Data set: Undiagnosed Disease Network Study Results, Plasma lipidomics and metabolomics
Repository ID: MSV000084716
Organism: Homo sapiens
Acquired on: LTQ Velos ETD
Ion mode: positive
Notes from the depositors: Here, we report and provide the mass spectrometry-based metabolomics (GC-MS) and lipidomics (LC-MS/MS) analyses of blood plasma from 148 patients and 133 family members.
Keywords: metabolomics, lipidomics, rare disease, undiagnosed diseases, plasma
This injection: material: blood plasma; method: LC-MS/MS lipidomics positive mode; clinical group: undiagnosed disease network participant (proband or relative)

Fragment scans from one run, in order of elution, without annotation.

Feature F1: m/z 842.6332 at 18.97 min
m/e|Abundance
184.0727|1000
659.4982|969
146.9814|296
637.5172|176
783.4877|117
363.1524|49
800.5469|47
582.0017|45
250.8598|42
835.2116|41

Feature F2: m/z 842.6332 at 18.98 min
m/e|Abundance
783.5120|1000
784.6049|969
657.7296|128
659.5086|103
183.9458|34
656.9921|32
782.4926|31
842.6384|22
810.6565|18
655.6835|16

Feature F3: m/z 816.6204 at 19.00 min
m/e|Abundance
184.0400|1000
631.6519|246
550.4030|139
757.6334|115
758.6798|89
675.6657|84
674.9114|59
504.3883|38
773.7233|36
799.7079|30

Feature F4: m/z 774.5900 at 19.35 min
m/e|Abundance
184.0075|1000
185.0072|291
186.0258|133
650.6045|31
715.5099|29
390.2662|17
512.3574|14
511.4517|13

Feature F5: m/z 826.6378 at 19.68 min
m/e|Abundance
767.6335|1000
768.6539|625
766.6917|405
184.0214|346
794.6525|323
641.5379|207
808.7836|141
462.3724|106
464.4606|98
463.4078|94

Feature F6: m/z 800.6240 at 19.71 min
m/e|Abundance
183.9781|1000
184.9567|258
741.5328|186
770.9062|159
520.3833|145
771.5617|138
185.9927|117
464.3780|105
742.6403|90
490.3306|80

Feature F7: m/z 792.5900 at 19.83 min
m/e|Abundance
183.9979|1000
732.5599|157
733.5376|155
526.3273|117
651.5446|79
506.3637|27
731.6375|14

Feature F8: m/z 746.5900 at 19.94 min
m/e|Abundance
184.0345|1000
184.9373|211
703.4755|142
185.9527|29
605.5874|22

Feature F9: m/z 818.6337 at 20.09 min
m/e|Abundance
760.5980|1000
759.7001|212
183.9984|143
758.5884|38
690.0091|20
677.5956|15
761.2294|12
635.6874|10

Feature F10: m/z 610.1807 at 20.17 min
m/e|Abundance
355.0693|1000
221.0839|350
285.0091|282
281.0507|210
149.0446|174
299.0612|171
400.9837|171
266.9985|127
239.0946|110
415.0360|106

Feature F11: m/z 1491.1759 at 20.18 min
m/e|Abundance
943.7878|1000
760.6794|816
731.7257|549
943.1360|93
774.6863|86
745.6492|41
730.9397|41
944.7150|30
761.6526|25
914.6632|18

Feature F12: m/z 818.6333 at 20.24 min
m/e|Abundance
760.6127|1000
633.6143|276
184.0097|120
759.4986|82
677.3690|34
761.3785|19
504.4847|16
552.5009|15

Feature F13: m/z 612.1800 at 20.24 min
m/e|Abundance
357.0667|1000
355.0692|619
221.0838|411
356.0698|357
285.0091|276
149.0445|243
287.0061|229
402.9813|223
281.0505|173
283.0477|157

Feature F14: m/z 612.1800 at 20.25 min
m/e|Abundance
357.1154|1000
355.0997|634
356.1205|394
579.1857|83
595.1285|61
373.1168|60
221.0300|54
281.1008|37
283.0927|32
371.1630|30

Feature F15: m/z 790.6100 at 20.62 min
m/e|Abundance
184.0729|1000
186.0772|450
185.0765|438
187.0808|98
124.9995|36
188.0816|15
127.0034|10

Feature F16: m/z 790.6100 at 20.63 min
m/e|Abundance
184.0284|1000
185.0261|500
186.0370|438
187.1105|109
188.0480|21
527.4915|14
526.5014|13
504.4539|11

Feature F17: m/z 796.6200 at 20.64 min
m/e|Abundance
184.0824|1000
737.5086|51
613.6885|12

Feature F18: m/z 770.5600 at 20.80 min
m/e|Abundance
184.0729|1000
629.5400|327
342.3076|189
341.3040|128
343.3105|101
95.0850|44
628.5344|38
203.1793|37
119.0852|34
124.9995|32

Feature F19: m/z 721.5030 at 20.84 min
m/e|Abundance
184.0728|1000
185.0765|223
280.2990|115
186.0774|87
281.3024|66
607.3906|45
551.3284|44
124.9992|27
146.9811|19
133.0856|19

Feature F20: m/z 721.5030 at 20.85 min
m/e|Abundance
184.0242|1000
185.0203|237
597.5769|174
280.2764|172
186.1100|113
663.4894|67
661.5817|38
580.7382|34
575.5285|31
703.6381|29

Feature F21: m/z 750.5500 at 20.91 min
m/e|Abundance
184.0226|1000
390.2916|505
625.5631|434
626.5714|319
185.0110|186
392.3494|108
361.2555|98
732.6185|90
364.2311|77
707.5722|69

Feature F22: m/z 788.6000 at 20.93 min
m/e|Abundance
184.0212|1000
185.0000|254
186.0236|80
745.6397|17
526.3961|11
504.4063|11

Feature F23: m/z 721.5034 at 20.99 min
m/e|Abundance
184.0730|1000
185.0765|288
186.0773|175
187.0813|18
124.9999|17
280.2987|14

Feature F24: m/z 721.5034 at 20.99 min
m/e|Abundance
184.0213|1000
185.0327|286
185.9798|170
597.6459|38
480.3839|34
478.3990|33
479.4569|29
482.4551|24
703.8176|23
575.5980|18

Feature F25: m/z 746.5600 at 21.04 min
m/e|Abundance
183.9848|1000
604.5518|339
605.5195|254
184.9814|114
603.6289|50
727.6516|48
728.6420|30
505.3245|26
504.3162|16
185.9617|13

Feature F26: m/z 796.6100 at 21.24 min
m/e|Abundance
184.0622|1000
185.0728|234
737.6250|169
527.3980|74
186.0427|63
528.4205|53
613.6642|28
526.3726|24
736.7037|18
510.5802|18

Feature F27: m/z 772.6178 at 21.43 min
m/e|Abundance
184.0338|1000
631.6260|124
184.9837|102
198.0577|30
186.0371|20
503.4307|19
630.6753|16
754.7363|15
504.4182|14
629.6678|11

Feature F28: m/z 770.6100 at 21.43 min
m/e|Abundance
184.0179|1000
629.5961|708
630.5383|147
502.3517|109
184.9722|41
508.4032|29
503.3325|16
364.2747|14
711.5547|13
407.3190|12

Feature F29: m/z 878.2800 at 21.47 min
m/e|Abundance
829.2559|1000
237.0473|199
828.3421|119
607.2150|51
311.0926|25
533.1105|18
355.0881|17
459.1372|14
819.6486|14
818.6547|13

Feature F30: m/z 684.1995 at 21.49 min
m/e|Abundance
341.0169|1000
359.0277|783
355.0693|698
221.0839|453
429.0874|429
149.0445|292
225.0425|288
285.0091|186
281.0506|181
400.9837|172

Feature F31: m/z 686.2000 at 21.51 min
m/e|Abundance
343.0146|1000
341.0168|876
359.0276|764
361.0252|763
221.0838|706
342.0172|588
357.0669|587
149.0445|585
355.0692|573
225.0426|464

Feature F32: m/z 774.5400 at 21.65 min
m/e|Abundance
731.5288|1000
633.5529|172
184.0052|168
414.2623|84
651.5396|83
185.0201|42
481.2113|37
463.2261|25
732.1455|15
185.9869|15

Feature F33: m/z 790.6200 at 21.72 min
m/e|Abundance
183.9855|1000
184.9678|250
747.4831|174
185.9960|89
343.1708|30
479.1725|18
522.2594|16
504.3173|15
430.2691|10

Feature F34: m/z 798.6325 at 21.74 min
m/e|Abundance
184.0108|1000
739.5452|203
798.6376|70
738.5956|59
768.7812|40
657.6306|21
185.0209|20
615.5653|14
536.4366|14
504.3964|11

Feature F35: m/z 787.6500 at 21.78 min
m/e|Abundance
184.0343|1000
185.0257|166
769.8063|133
186.1346|81
757.9344|22

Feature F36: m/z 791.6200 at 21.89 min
m/e|Abundance
184.0729|1000
185.0764|331
186.0772|232
124.9995|36
187.0809|24

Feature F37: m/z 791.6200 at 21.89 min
m/e|Abundance
183.9989|1000
184.9795|366
185.9729|232
187.0011|29
762.3779|26
667.5731|17
507.3821|12
748.5887|11
526.4577|11

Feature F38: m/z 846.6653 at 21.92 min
m/e|Abundance
788.7099|1000
787.6044|387
661.6852|355
184.0168|23
690.2536|13
816.2256|13
663.8820|12
828.9906|10
532.6473|10

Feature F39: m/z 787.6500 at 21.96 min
m/e|Abundance
184.0363|1000
185.0108|266
769.7057|210
186.0695|93

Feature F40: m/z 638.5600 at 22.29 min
m/e|Abundance
603.4922|1000
621.5325|994
339.2441|178
340.2420|167
338.2354|147
341.2532|124
620.7916|84
337.2359|84
601.5356|18
582.2385|17

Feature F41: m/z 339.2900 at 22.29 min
m/e|Abundance
265.2216|1000
247.1935|596
135.0184|283
120.9994|235
149.0402|235
95.0498|232
109.0375|183
97.1256|171
163.0805|165
81.0542|163

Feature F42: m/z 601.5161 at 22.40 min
m/e|Abundance
545.4641|1000
527.4711|883
319.2205|411
583.5297|400
339.2395|384
509.4811|330
263.1737|291
265.1884|260
337.2665|156
245.1505|139

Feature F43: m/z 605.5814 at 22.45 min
m/e|Abundance
346.3320|1000
299.2573|853
570.5453|411
272.2952|43
95.0854|43
225.2218|42
264.2723|40
109.1003|32
121.1015|32
149.1335|30

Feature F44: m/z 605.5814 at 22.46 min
m/e|Abundance
588.5687|1000
570.6376|723
299.3100|659
346.4054|593
569.7751|46
300.3592|41
345.4082|32
586.7589|18

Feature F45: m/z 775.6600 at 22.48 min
m/e|Abundance
184.0307|1000
185.0176|315
757.7308|205
186.0350|110
756.8897|13

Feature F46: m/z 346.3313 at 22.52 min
m/e|Abundance
272.2939|1000
254.3029|543
135.0088|196
121.0108|168
271.2879|144
149.0933|122
253.3060|100
81.0936|93
95.0574|78
172.1403|67

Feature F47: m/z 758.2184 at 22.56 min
m/e|Abundance
281.0505|1000
299.0610|792
341.0168|741
149.0445|667
359.0276|581
415.0357|579
221.0839|524
184.0729|486
355.0692|468
225.0424|326

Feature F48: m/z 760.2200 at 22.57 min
m/e|Abundance
184.0729|1000
281.0504|416
149.0445|370
299.0609|298
341.0166|264
221.0837|247
359.0276|198
282.0509|170
417.0334|160
355.0690|155

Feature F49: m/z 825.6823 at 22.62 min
m/e|Abundance
184.0205|1000
765.7452|227
766.6735|223
807.7440|203
825.6921|112
764.7242|48
796.4189|42
795.5447|25
185.0038|19
642.7023|19

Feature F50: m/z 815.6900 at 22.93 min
m/e|Abundance
184.0448|1000
185.0317|243
797.7831|202
796.7469|83
186.0241|74

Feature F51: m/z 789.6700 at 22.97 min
m/e|Abundance
184.0416|1000
185.0581|265
771.7662|212
186.0495|88
770.9251|14
733.4065|13

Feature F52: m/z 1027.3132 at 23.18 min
m/e|Abundance
237.0788|1000
238.0793|229
239.0753|165
223.0633|65
311.0975|55
163.0602|37
207.0684|34
225.0447|19
149.0442|18
312.0978|18

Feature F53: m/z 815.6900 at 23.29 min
m/e|Abundance
184.0091|1000
797.7257|195
184.9771|167
186.0003|54
796.5004|16

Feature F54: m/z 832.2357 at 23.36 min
m/e|Abundance
355.0690|1000
221.0837|432
281.0504|420
299.0609|349
149.0444|298
341.0167|248
415.0356|246
285.0089|201
359.0275|179
225.0423|158

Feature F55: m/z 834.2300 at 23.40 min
m/e|Abundance
355.0310|1000
357.0410|703
356.0590|513
281.0028|250
505.0888|205
183.9811|146
431.1536|116
503.0726|113
283.0022|112
504.1147|103

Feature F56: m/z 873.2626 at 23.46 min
m/e|Abundance
813.6058|1000
814.5980|481
812.6564|214
855.8066|197
854.9149|120
689.6350|76
309.2697|75
856.7407|65
843.1340|60
844.1544|47

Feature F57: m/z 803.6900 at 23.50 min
m/e|Abundance
184.0113|1000
184.9615|229
785.6887|147
784.7581|93
185.9886|64

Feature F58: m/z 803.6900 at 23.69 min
m/e|Abundance
184.0282|1000
185.0087|227
785.7299|187
186.0208|73

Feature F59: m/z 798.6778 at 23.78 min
m/e|Abundance
184.0729|1000
739.5550|183
185.0767|108
146.9813|103
593.5870|78
264.2684|65
124.9988|39
615.6273|35
610.2576|24
699.9319|24

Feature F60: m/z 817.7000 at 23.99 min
m/e|Abundance
183.9919|1000
185.0081|271
799.7343|246
185.9942|95
798.8181|36
